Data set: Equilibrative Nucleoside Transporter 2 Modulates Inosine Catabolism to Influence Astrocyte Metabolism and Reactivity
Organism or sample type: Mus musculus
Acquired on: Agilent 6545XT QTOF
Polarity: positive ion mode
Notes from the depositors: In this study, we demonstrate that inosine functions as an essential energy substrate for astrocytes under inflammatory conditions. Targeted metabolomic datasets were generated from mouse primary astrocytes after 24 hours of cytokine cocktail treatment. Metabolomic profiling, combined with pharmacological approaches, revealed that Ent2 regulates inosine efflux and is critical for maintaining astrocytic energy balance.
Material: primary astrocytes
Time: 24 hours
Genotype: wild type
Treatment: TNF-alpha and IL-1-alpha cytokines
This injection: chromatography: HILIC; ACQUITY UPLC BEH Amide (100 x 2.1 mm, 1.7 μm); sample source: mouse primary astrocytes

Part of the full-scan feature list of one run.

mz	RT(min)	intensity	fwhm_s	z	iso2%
511.094	5.23	2.2e3	3	-	-
170.057	5.24	4.1e3	3	-	-
527.068	5.24	3.4e3	3	-	-
212.043	5.25	1.1e5	3	1	-
90.055	5.25	7.9e3	3	-	-
423.078	5.25	7.7e3	2	1	-
114.066	5.25	6.0e3	3	-	-
249.999	5.25	5.4e3	3	-	-
132.076	5.25	3.8e3	3	-	-
123.979	5.25	3.7e3	3	-	-
231.987	5.25	3.5e3	3	-	-
216.014	5.25	3.3e3	3	-	-
122.996	5.25	3.1e3	3	-	-
195.017	5.25	2.5e3	3	-	-
258.110	5.25	2.1e3	4	-	-
445.059	5.25	1.8e3	3	-	-
290.020	5.25	1.8e3	3	-	-
461.033	5.25	1.8e3	2	-	-
152.022	5.25	1.6e3	4	-	-
634.113	5.25	1.5e3	2	-	-
136.048	5.26	1.8e3	3	-	-
526.126	5.27	2.1e4	2	1	5
564.081	5.27	2.1e3	3	-	-
160.901	5.30	1.9e3	6	-	-
215.223	5.31	2.7e4	7	-	-
129.138	5.31	1.4e4	7	-	-
203.222	5.31	3.4e3	7	-	-
176.875	5.31	1.7e3	6	-	-
399.144	5.32	2.4e4	5	1	3
250.093	5.32	2.7e3	6	-	-
324.058	5.33	1.5e3	3	-	-
137.045	5.34	2.4e4	3	1	1
387.009	5.34	3.9e3	4	1	-
371.035	5.34	1.5e3	3	-	-
357.122	5.35	1.6e3	4	-	-
112.112	5.37	5.7e3	7	1	-
146.165	5.37	7.9e3	7	1	-
174.896	5.41	1.5e3	8	-	-
98.985	5.46	1.8e3	5	-	-
428.036	5.46	4.7e4	3	1	1
465.991	5.46	1.7e3	4	-	-
136.062	5.47	2.7e3	4	-	-
112.051	5.50	2.8e3	4	-	-
142.026	5.56	4.2e3	4	-	-
179.981	5.56	1.8e3	5	-	-
164.007	5.56	1.6e3	5	-	-
283.045	5.56	1.5e3	3	-	-
340.080	5.58	4.2e3	3	1	-
728.167	5.66	2.6e4	2	1	9
262.051	5.71	1.1e5	13	-	-
286.086	5.71	4.9e3	15	1	-
202.976	5.72	1.7e3	13	-	-
166.063	5.73	3.2e4	6	1	-
62.963	5.73	2.3e3	6	-	-
184.074	5.74	3.5e6	7	1	-
86.097	5.74	2.9e5	6	1	-
125.000	5.74	2.6e5	6	1	-
98.985	5.74	4.2e4	6	-	-
104.107	5.74	2.5e4	6	1	-
206.055	5.74	1.5e4	7	-	-
80.974	5.74	7.2e3	6	-	-
71.073	5.74	3.3e3	7	-	-
146.981	5.74	2.3e3	7	-	-
389.120	5.74	1.8e3	5	-	-
405.094	5.74	1.6e3	5	-	-
367.140	5.75	3.0e5	4	1	1
222.029	5.75	1.6e4	7	1	6
427.105	5.75	1.4e4	4	1	-
184.966	5.76	2.0e3	13	-	-
264.050	5.78	2.0e3	15	-	-
263.052	5.80	5.5e3	14	-	-
205.154	5.81	2.7e3	7	-	-
338.075	5.86	1.7e3	5	-	-
508.003	5.89	5.7e4	6	1	1
545.957	5.90	6.3e3	7	1	6
529.983	5.91	5.4e3	7	1	-
247.093	5.92	2.7e3	6	1	-
136.062	5.95	3.5e4	10	1	-
119.035	5.97	2.0e3	10	-	-
444.030	6.04	1.5e3	4	-	-
146.165	6.09	1.7e3	5	-	-
158.092	6.11	1.9e3	5	-	-
175.119	6.11	8.4e4	4	1	-
116.071	6.11	1.0e4	5	1	-
130.097	6.11	6.4e3	5	1	-
184.073	6.14	9.0e4	6	1	-
262.050	6.14	4.6e3	6	1	-
124.999	6.14	4.0e3	6	-	-
484.974	6.14	2.6e3	4	-	-
482.269	6.16	1.9e3	8	1	-
613.160	6.17	2.3e5	5	1	6
744.080	6.17	1.5e3	4	-	-
651.113	6.18	7.6e3	5	1	13
635.139	6.18	5.7e3	5	1	9
189.134	6.22	2.4e3	7	-	-
139.123	6.27	2.2e3	218	-	-
483.990	6.34	1.7e3	5	-	-
112.051	6.36	3.3e3	8	-	-
375.223	6.46	8.9e3	3	1	-
523.996	6.46	3.7e3	5	1	-
246.155	6.49	1.5e3	5	-	-
130.086	6.51	5.0e3	9	1	-
189.159	6.52	2.9e4	7	1	-
171.149	6.63	1.8e3	6	-	-
260.197	6.64	1.7e4	6	1	-
144.102	6.64	2.2e3	7	-	-
242.642	6.65	4.2e3	6	2	-
484.275	6.65	1.8e3	5	1	-
115.123	6.70	1.8e3	85	-	-
218.149	6.75	4.7e3	5	1	-
158.165	6.79	8.4e3	83	-	-
84.081	6.85	9.4e4	9	1	-
144.102	6.85	1.4e5	7	1	-
72.081	6.85	2.5e4	8	1	-
161.129	6.86	3.3e4	7	1	-
141.138	6.97	3.8e3	88	-	-
127.123	6.97	3.6e3	85	-	-
246.182	6.99	1.9e5	6	1	1
100.075	6.99	1.5e3	7	-	-
230.186	7.00	9.2e3	8	1	-
216.226	7.00	1.5e3	63	-	-
142.086	7.00	6.4e3	9	1	-
129.138	7.01	7.3e3	65	-	-
215.223	7.02	1.5e4	65	-	-
112.112	7.02	3.3e3	65	-	-
98.096	7.04	5.3e3	93	-	-
89.108	7.07	5.1e3	85	-	-
173.074	7.14	3.8e3	22	-	-
261.174	7.15	2.9e4	21	1	-
357.249	7.15	1.4e4	9	1	-
175.144	7.20	2.7e3	9	-	-
298.186	7.22	4.3e3	10	1	-
227.223	7.28	1.4e4	234	-	-
146.165	7.29	5.8e3	64	-	-
369.249	7.40	3.2e3	10	1	-
118.086	7.51	2.0e3	123	-	-
228.225	7.51	2.0e3	187	-	-
713.504	7.59	2.2e3	3	-	-
993.706	7.60	9.2e4	3	1	-
994.106	7.60	3.7e4	3	1	-
710.508	7.60	2.3e4	4	-	-
828.757	7.60	2.3e4	3	1	-
993.103	7.60	2.0e4	3	-	-
621.319	7.60	8.6e3	4	-	-
998.301	7.60	6.5e3	4	-	-
998.501	7.60	4.0e3	4	-	-
1001.295	7.60	3.4e3	4	1	-
997.498	7.60	2.5e3	4	-	-
713.218	7.60	2.5e3	4	-	-
1241.375	7.60	2.3e3	3	2	-
834.413	7.60	1.9e3	4	3	-
715.356	7.60	1.8e3	4	-	-
1001.695	7.60	1.8e3	4	1	-
721.360	7.60	1.7e3	4	-	-
715.499	7.60	1.6e3	4	-	-
858.413	7.60	1.5e3	3	3	-
721.073	7.60	1.5e3	4	-	-
834.246	7.60	1.5e3	4	3	-
709.935	7.60	1.1e5	3	1	-
710.079	7.60	1.1e5	3	1	-
828.090	7.60	1.1e5	3	1	-
993.506	7.60	9.6e4	3	1	1
710.222	7.60	8.1e4	3	1	-
828.424	7.60	7.8e4	3	1	-
709.792	7.60	7.3e4	3	1	-
827.922	7.60	7.2e4	3	3	-
993.906	7.60	6.5e4	3	1	1
993.305	7.60	5.9e4	3	1	2
710.365	7.60	4.7e4	3	1	-
709.648	7.60	2.6e4	3	1	-
827.754	7.60	2.4e4	3	-	-
997.900	7.60	8.9e3	4	1	-
998.100	7.60	8.5e3	4	1	-
621.444	7.60	8.2e3	4	-	-
621.194	7.60	6.8e3	4	2	-
997.699	7.60	6.1e3	4	1	-
621.570	7.60	6.0e3	4	-	-
1001.094	7.60	3.2e3	4	1	12
831.752	7.60	3.1e3	4	-	-
1241.626	7.60	3.0e3	3	1	-
621.068	7.60	2.7e3	4	1	-
1001.494	7.60	2.4e3	4	1	-
1000.894	7.60	2.3e3	4	1	30
832.086	7.60	2.2e3	4	-	-
1242.127	7.60	2.2e3	3	-	-
83.911	7.60	2.1e3	516	-	-
621.820	7.60	2.0e3	4	-	-
712.931	7.60	2.0e3	5	-	-
721.217	7.60	1.6e3	4	-	-
713.074	7.61	2.6e3	4	-	-
831.584	7.61	2.1e3	4	3	-
713.361	7.61	2.1e3	4	-	-
482.269	7.72	1.7e3	9	-	-
246.181	7.86	3.8e3	7	1	-
206.151	7.94	2.4e3	16	-	-
952.410	8.08	3.1e3	23	-	-
952.298	8.09	1.7e3	23	3	-
779.701	8.10	2.7e3	22	-	-
714.643	8.12	1.5e3	23	-	-
779.428	8.13	2.3e3	20	-	-
952.521	8.14	3.5e3	23	-	-
779.610	8.14	3.1e3	22	-	-
779.520	8.14	2.6e3	23	-	-
952.744	8.15	3.1e3	20	-	-
779.792	8.15	2.2e3	18	-	-
714.727	8.15	1.7e3	23	-	-
952.966	8.16	1.5e3	22	-	-
952.855	8.17	2.3e3	23	-	-
343.144	8.94	7.0e3	17	-	-
510.196	8.95	2.5e3	18	-	-
343.646	8.97	2.2e3	16	-	-
176.092	8.98	3.9e3	20	1	-
685.280	8.99	3.1e3	17	1	-
224.128	10.82	4.7e3	257	-	-
201.102	12.54	2.8e3	109	-	-
122.081	13.09	2.2e3	251	-	-
116.107	13.13	7.2e3	91	-	-
